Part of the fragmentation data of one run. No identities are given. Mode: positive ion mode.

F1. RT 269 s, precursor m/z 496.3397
86.1021;0.02
100.1142;0.02
104.1086;0.06
125.0020;0.02
184.0724;0.19
376.2891;0.13
414.2733;0.18
436.3133;0.27
478.3224;0.05
479.3916;0.05
496.3385;1.00

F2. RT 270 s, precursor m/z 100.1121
53.0410;0.06
55.0572;1.00
83.0877;0.90
100.1143;0.89

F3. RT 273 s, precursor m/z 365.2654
59.0620;0.01
116.0638;0.03
137.1062;0.01
152.0962;0.01
203.0534;0.02
221.1221;0.01
222.1128;0.13
244.9198;0.08
244.9794;0.06
282.1353;0.04
282.1797;0.04
321.2427;0.02
323.1339;0.03
365.2637;1.00

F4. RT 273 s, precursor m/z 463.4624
88.1132;0.04
123.1155;0.04
164.9878;0.03
179.0010;0.03
247.0614;0.03
248.0667;0.03
390.3666;0.08
390.3860;0.04
403.2910;0.10
427.3631;0.03
428.2513;0.53
445.3729;0.14
446.4348;0.05
463.4607;1.00

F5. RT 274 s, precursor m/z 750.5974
184.0743;0.10
391.2800;0.18
413.2659;1.00
748.2094;0.06
750.6075;0.21

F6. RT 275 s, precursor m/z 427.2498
100.1153;0.01
121.0078;0.01
164.9824;0.15
179.0004;0.26
180.9749;0.03
247.0590;0.05
247.0738;0.02
261.0728;0.10
320.9773;0.03
323.0345;0.04
337.8524;0.01
347.1538;0.01
427.2503;1.00

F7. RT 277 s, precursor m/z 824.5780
184.0729;0.21
806.5673;1.00
824.5780;0.76

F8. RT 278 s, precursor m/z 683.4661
59.0615;0.05
293.2036;0.04
399.3498;0.04
406.2629;0.02
500.4145;0.04
500.4454;0.25
545.3987;0.04
623.3120;0.19
623.4190;0.13
623.4490;0.04
624.4051;0.04
624.4391;0.57
683.4634;1.00

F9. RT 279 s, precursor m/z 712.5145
88.1146;0.10
592.4338;0.06
712.5117;1.00

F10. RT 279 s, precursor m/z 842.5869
184.0733;0.10
185.0799;0.01
659.4736;0.01
783.4565;0.01
783.4821;0.01
784.5703;0.01
806.5735;0.01
808.5615;0.01
811.4921;0.01
824.5760;0.13
839.9094;0.01
842.5850;1.00

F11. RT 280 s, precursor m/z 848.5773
184.0723;0.15
665.5087;0.06
789.4927;0.06
830.5656;0.63
848.5745;1.00

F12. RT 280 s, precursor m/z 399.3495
81.0714;0.04
88.1108;0.04
101.0977;0.04
102.1225;0.04
123.1177;0.18
199.0719;0.28
234.9502;0.06
256.9676;0.09
283.2622;0.23
299.1624;0.36
338.9622;0.10
338.9761;0.11
339.0106;0.07
399.3504;1.00

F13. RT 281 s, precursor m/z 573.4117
59.0630;0.28
123.1178;0.09
219.1780;0.10
397.2993;0.26
453.1744;0.10
500.4101;0.14
529.2326;0.31
538.4139;0.11
555.4059;0.19
555.4373;0.18
556.4356;0.08
556.4789;0.15
571.6401;0.15
573.4084;1.00

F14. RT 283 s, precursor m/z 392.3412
71.0859;0.05
149.0229;1.00
150.0259;0.52
167.0341;0.13
168.0364;0.06
280.1632;0.07

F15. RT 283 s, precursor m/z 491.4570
81.0715;0.01
83.0868;0.02
84.0891;0.01
100.1125;0.15
101.1131;0.08
123.1161;0.03
168.1014;0.01
352.3189;0.02
390.3677;0.01
418.3695;0.15
474.4251;0.01
474.4482;0.01
489.8944;0.01
491.4549;1.00

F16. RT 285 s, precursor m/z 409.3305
149.0229;1.00
150.0272;0.56
167.0335;0.14
168.0369;0.08
280.1642;0.08
379.2795;0.05
391.2791;0.08
392.2866;0.69
409.3344;0.10

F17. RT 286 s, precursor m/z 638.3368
223.0539;0.06
335.1829;0.10
453.1310;0.05
509.1914;0.17
565.2530;0.18
621.3072;1.00

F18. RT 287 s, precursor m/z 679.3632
59.0626;0.05
184.0715;0.08
592.4720;0.03
619.3917;0.15
619.4331;0.05
679.3642;1.00

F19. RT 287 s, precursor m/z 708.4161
88.1125;0.12
184.0724;0.09
503.4596;0.06
517.4767;0.09
593.4980;0.03
593.5323;0.01
594.9929;0.04
648.2602;0.08
706.3087;0.01
708.4153;1.00

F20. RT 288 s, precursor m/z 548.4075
155.0137;0.01
251.1940;0.01
317.1130;0.01
376.3915;0.20
376.4175;0.01
394.4055;0.11
474.3663;0.06
489.2530;0.01
505.3599;0.01
530.3981;0.10
530.4215;0.01
531.4828;0.01
548.4077;1.00

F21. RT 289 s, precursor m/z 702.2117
184.0731;0.46
223.0626;0.13
266.9961;0.07
281.0512;0.17
297.0844;0.11
341.0121;0.18
341.0244;0.08
355.0690;0.64
371.0994;0.47
371.1176;0.13
429.0879;0.35
445.1196;0.37
667.1816;0.08
702.2052;1.00

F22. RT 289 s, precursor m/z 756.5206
184.0717;0.82
267.2054;0.09
313.2775;0.26
366.1394;0.09
366.3711;0.20
463.4290;0.15
545.5088;0.37
573.4532;0.07
597.4877;0.83
615.4974;0.15
697.4702;0.08
738.5004;1.00
738.5410;0.32
754.1311;0.08

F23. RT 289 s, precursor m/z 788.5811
184.0739;0.19
337.2739;0.07
735.4955;0.08
753.5051;0.03
770.5726;0.53
771.5320;0.04
788.5892;1.00

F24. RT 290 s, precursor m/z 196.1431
69.9611;0.14
71.9445;0.11
112.0532;0.12
113.9507;1.00
131.9595;0.07
136.0764;0.08
137.0974;0.06
151.0985;0.05
154.0981;0.08
154.9763;0.76
160.0000;0.05
179.0942;0.16

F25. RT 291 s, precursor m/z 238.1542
84.0851;0.12
87.0417;0.04
88.1127;0.08
88.1198;0.15
112.0471;0.06
137.0338;0.09
155.1140;0.10
175.1023;0.07
175.1528;0.14
196.1027;0.13
196.9103;0.34
221.1643;0.04
238.1553;1.00

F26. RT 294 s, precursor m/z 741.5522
184.0732;0.04
350.3486;0.01
503.4594;0.01
558.4873;0.12
681.4372;0.01
682.3934;0.01
682.4741;0.24
723.5115;0.03
723.5463;0.02
741.5439;1.00

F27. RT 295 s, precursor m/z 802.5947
184.0729;0.18
784.5809;1.00
802.5911;0.74

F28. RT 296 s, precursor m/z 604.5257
214.1537;0.08
279.2292;0.06
307.2580;0.12
403.3546;0.08
417.3697;0.08
546.3412;0.07
551.4998;0.07
558.4674;0.11
559.4615;0.29
559.4855;0.13
586.5168;0.07
587.4966;0.49
587.5248;0.09
604.5229;1.00

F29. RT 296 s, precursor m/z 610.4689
165.0899;0.29
431.3867;1.00
593.4366;0.14
610.4689;0.47

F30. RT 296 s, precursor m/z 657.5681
59.0617;0.03
292.1977;0.04
310.0440;0.03
558.4630;0.70
592.3799;0.03
597.4238;0.08
639.5417;0.03
640.4326;0.09
657.5632;1.00

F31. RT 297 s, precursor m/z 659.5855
102.1292;0.12
184.0705;0.01
269.1295;0.02
515.4611;0.03
517.3798;0.08
560.4604;0.03
567.4069;0.02
599.4342;0.17
599.4576;0.06
601.4387;0.02
659.5810;1.00

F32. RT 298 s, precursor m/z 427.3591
57.0725;0.04
88.1131;0.27
89.1223;0.15
101.0595;0.05
165.0906;1.00
205.1252;0.11
344.1921;0.15
367.0634;0.15
410.3395;0.05

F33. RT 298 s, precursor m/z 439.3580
88.1144;0.16
214.9470;0.11
240.1532;0.15
439.3560;1.00

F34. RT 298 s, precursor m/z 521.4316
59.0643;0.21
59.0719;0.07
88.1202;0.03
131.1566;0.08
184.0722;0.28
394.2480;0.18
521.4347;1.00

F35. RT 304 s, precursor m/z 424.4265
59.0622;0.17
59.0702;0.06
88.1124;0.13
89.0611;0.16
133.0887;0.06
183.0928;0.06
185.1535;0.06
239.1468;1.00
324.3216;0.11
325.2947;0.41
364.2398;0.06
366.3601;0.06
371.2567;0.09
407.3459;0.21

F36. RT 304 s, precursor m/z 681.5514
468.4781;0.03
492.4788;0.02
498.4841;0.17
622.4765;0.31
681.5516;1.00

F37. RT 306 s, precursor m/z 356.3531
88.1136;0.01
100.1127;0.06
118.1211;0.03
121.0636;0.03
165.0948;0.02
227.1281;0.13
253.1470;0.03
283.2626;0.35
356.3524;1.00

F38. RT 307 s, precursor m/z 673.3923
184.0707;1.00
444.3733;0.09
548.0291;0.05
671.4008;0.17

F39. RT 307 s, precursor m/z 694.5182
280.2619;0.02
346.0250;0.01
448.7801;0.02
449.2811;0.01
474.4690;0.11
475.4645;0.02
492.4755;0.12
493.4773;0.01
579.5342;0.10
628.4059;0.01
654.4199;0.04
664.9758;0.08
665.4686;0.02
694.5169;1.00

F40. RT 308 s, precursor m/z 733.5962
184.0728;0.33
675.5436;1.00
733.5898;0.17

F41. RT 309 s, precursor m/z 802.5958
184.0734;0.21
784.5836;1.00
802.5941;0.46

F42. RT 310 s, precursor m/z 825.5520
184.0736;0.23
642.5143;0.17
766.5042;0.28
807.5723;1.00

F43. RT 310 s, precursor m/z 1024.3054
184.0728;0.19
514.4593;0.07
638.4268;0.03
638.4568;0.08
639.4540;0.06
675.5443;0.66
676.5457;0.40
677.5433;0.04
697.5213;0.54
698.5237;0.32
1024.2971;1.00

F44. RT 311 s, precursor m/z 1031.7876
474.4641;0.01
492.4786;0.02
654.4223;0.01
664.9755;0.01
665.4711;0.01
689.5638;0.01
694.5127;0.11
695.0167;0.02
697.5406;0.01
786.0433;0.01
837.4802;0.03
838.4835;0.02
1028.5005;0.01
1031.7833;1.00

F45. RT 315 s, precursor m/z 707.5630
184.0738;0.02
494.4909;0.02
500.4778;0.02
518.4940;0.02
524.4995;0.14
648.4890;0.26
677.9869;0.02
707.5638;1.00

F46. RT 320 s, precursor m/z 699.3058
184.0730;0.90
516.4523;0.20
516.4838;0.26
640.4420;0.44
640.4733;0.44
640.4941;0.66
664.4616;0.15
675.5518;0.98
678.5078;0.44
689.5745;0.23
697.5081;1.00

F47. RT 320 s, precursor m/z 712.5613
184.0720;0.52
518.4932;0.06
529.4804;0.05
540.4723;0.25
664.4603;0.36
665.4683;0.08
701.5576;1.00
702.5603;0.16

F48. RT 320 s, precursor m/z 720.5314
184.0741;0.04
280.2637;0.01
313.1391;0.01
370.2630;0.01
461.7890;0.02
500.4821;0.10
518.4983;0.08
519.4965;0.01
662.4095;0.01
680.4367;0.05
690.9973;0.08
691.5026;0.04
718.2297;0.01
720.5330;1.00

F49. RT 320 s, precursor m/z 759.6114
184.0735;0.29
701.5584;1.00

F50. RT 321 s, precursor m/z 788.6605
184.0733;0.32
599.5010;0.06
701.5568;1.00
730.5233;0.05

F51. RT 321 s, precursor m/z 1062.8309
184.0732;0.17
540.4654;0.11
541.4802;0.05
664.4708;0.22
683.5436;0.05
698.5297;0.05
700.4824;0.05
700.5294;0.06
701.5603;0.99
702.5616;0.12
723.5402;1.00
724.5413;0.30
725.5627;0.08

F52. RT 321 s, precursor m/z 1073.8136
540.4744;0.05
664.4643;0.15
723.5375;1.00
724.5412;0.13
1073.8132;0.51

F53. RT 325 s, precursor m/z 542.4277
114.0666;0.34
165.0912;0.02
225.0064;0.05
235.0288;0.02
253.0362;0.02
477.2845;0.01
495.2981;0.01
507.3367;0.12
525.3461;0.02
542.4320;1.00

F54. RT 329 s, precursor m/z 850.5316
184.0743;0.24
667.5234;0.12
790.5032;0.06
791.5181;0.24
832.5863;1.00
850.5248;0.21

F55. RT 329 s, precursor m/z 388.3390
101.0627;0.05
129.0559;0.23
137.1335;0.04
147.0650;0.07
177.1182;0.05
241.1775;0.05
249.2501;0.04
259.2033;0.04
267.2680;0.50
284.2984;1.00
344.3112;0.13
344.3405;0.08
371.2257;0.17
371.3127;0.25

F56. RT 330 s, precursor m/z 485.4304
59.0630;0.43
175.0062;0.02
231.0726;0.03
467.3456;0.02
485.4342;1.00

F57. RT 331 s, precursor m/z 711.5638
528.4754;0.60
652.4678;1.00

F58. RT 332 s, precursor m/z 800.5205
184.0733;0.05
185.0771;0.01
595.4734;0.01
617.4538;0.13
741.4462;0.10
742.5313;0.01
782.5750;0.01
800.5284;1.00

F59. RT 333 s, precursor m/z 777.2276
184.0733;1.00
185.0780;0.17
371.1031;0.15
593.4333;0.18
594.4571;0.76
689.5712;0.19
690.5572;0.35
690.5788;0.22
717.4364;0.18
718.4400;0.44
718.4691;0.32
719.5701;0.23
742.1989;0.15
777.2209;0.33

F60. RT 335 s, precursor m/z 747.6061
184.0732;0.44
689.5608;0.50
729.5812;0.03
747.5995;1.00

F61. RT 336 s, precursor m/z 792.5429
162.9542;0.01
184.0737;0.14
339.2870;0.02
383.2574;0.02
609.4101;0.02
633.4999;0.01
733.4161;0.14
734.5599;0.01
739.5606;0.01
757.5211;0.01
774.5438;0.06
775.5488;0.02
780.5520;0.01
792.5469;1.00

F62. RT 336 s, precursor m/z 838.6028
184.0728;0.14
780.5521;1.00
820.6201;0.07
838.6068;0.39

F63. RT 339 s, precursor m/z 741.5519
184.0733;0.07
502.3345;0.01
547.4636;0.01
552.5056;0.05
558.4883;0.09
569.4514;0.04
600.4990;0.02
682.4694;0.22
693.4508;0.03
724.5308;0.01
730.5375;0.21
731.5400;0.04
741.5414;1.00

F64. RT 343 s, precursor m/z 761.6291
184.0724;0.37
703.5726;1.00

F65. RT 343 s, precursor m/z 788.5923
184.0733;0.18
603.5361;0.05
730.5383;1.00
788.5873;0.42

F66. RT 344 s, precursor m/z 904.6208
341.3047;0.07
627.5326;1.00
887.5634;0.15

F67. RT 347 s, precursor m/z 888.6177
184.0731;0.06
628.5381;0.23
753.3011;0.04
830.5692;0.56
871.3787;1.00
888.6212;0.11

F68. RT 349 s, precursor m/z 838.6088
184.0730;0.14
780.5526;1.00
838.6014;0.28

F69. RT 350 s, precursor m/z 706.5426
184.0735;1.00
185.0769;0.45
186.0779;0.36
187.0802;0.06
688.5750;0.05

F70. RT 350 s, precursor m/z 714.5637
184.0728;0.34
542.4889;0.19
573.4859;1.00
666.4817;0.25
667.4854;0.07
703.5734;0.66
704.5728;0.11

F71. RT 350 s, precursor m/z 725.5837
542.4893;0.60
666.4828;1.00

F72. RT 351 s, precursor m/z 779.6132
146.9829;0.02
184.0729;0.38
185.0765;0.02
574.4863;0.05
595.4774;0.02
596.4746;0.18
719.4651;0.02
720.4669;0.24
756.5583;0.07
757.5656;0.03
761.6257;0.02
779.6022;1.00

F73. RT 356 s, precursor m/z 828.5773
184.0723;0.06
623.5026;0.08
645.4836;1.00
769.4761;0.95
770.5565;0.06
810.5972;0.07

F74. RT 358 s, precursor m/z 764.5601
184.0732;0.08
337.2741;0.09
623.5025;1.00
706.5353;0.15

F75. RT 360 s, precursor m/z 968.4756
184.0783;0.10
293.0096;0.05
353.0357;0.44
502.3479;0.05
775.0319;0.16
775.0469;0.22
775.5524;0.25
782.5740;0.16
869.3932;0.10
950.5428;0.07
951.4874;0.23
951.5306;1.00

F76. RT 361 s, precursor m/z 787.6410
184.0729;0.44
185.0763;0.05
604.5238;0.04
646.4843;0.06
729.5844;1.00

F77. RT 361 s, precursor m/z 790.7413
184.0730;0.28
369.3511;1.00
404.3878;0.37
607.4722;0.04
649.5193;0.11
703.5754;0.07
732.5497;0.45
782.5687;0.06

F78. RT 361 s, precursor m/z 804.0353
184.0734;0.11
599.5008;0.15
620.4774;0.05
621.4852;0.81
745.4780;1.00
745.5565;0.13
746.5536;0.06

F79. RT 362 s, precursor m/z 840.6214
184.0736;0.13
782.5693;1.00
840.6200;0.21

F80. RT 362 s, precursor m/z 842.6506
184.0736;0.11
783.5712;0.12
784.5750;1.00

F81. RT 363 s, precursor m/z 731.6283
184.0731;1.00
185.0758;0.31
186.0775;0.13
713.5869;0.04

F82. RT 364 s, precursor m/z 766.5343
146.9831;0.05
184.0733;0.90
185.0763;0.06
561.4897;0.10
583.4661;0.20
583.4948;0.08
623.5060;0.09
624.5083;0.12
625.5060;1.00
707.4586;0.36
708.5418;0.13
732.5488;0.07

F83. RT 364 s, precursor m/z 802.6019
184.0729;0.41
619.4670;0.11
743.4633;0.13
744.5498;1.00
782.5649;0.25

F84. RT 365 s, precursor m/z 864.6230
184.0724;0.11
806.5673;1.00
864.6182;0.19

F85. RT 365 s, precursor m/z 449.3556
59.0638;1.00

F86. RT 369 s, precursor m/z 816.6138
184.0724;0.51
758.5673;1.00
806.5669;0.28
807.5673;0.51
808.5724;0.57
809.5794;0.30

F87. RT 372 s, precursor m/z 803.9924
184.0732;0.50
185.0770;0.05
599.4941;0.05
621.4861;0.42
745.4810;0.48
758.5674;0.19
782.5679;1.00
783.5712;0.71
784.5767;0.33

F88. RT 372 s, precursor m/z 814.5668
125.0023;0.01
184.0730;0.19
185.0772;0.01
478.3199;0.04
479.3410;0.01
527.3263;0.04
550.3026;0.01
629.5424;0.10
673.5081;0.06
796.5986;0.07
797.5806;0.01
806.5505;0.02
806.5737;0.10
814.5621;1.00

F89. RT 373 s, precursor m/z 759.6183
86.0977;0.05
124.9997;0.12
184.0725;1.00
184.8562;0.04
184.9615;0.05
185.0746;0.43
497.3415;0.04
757.1508;0.16

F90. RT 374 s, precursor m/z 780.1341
184.0726;0.64
185.0754;0.08
575.4999;0.04
597.4838;0.14
721.4732;0.18
758.5645;0.67
759.5699;1.00
760.5721;0.66
761.5820;0.06

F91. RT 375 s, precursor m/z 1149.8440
184.0726;0.11
758.5661;1.00
759.5682;0.59
760.5727;0.06
782.5671;0.52
783.5665;0.33
784.5763;0.04

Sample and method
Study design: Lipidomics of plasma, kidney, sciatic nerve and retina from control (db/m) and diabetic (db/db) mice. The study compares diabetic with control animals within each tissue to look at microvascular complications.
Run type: pooled QC
Study: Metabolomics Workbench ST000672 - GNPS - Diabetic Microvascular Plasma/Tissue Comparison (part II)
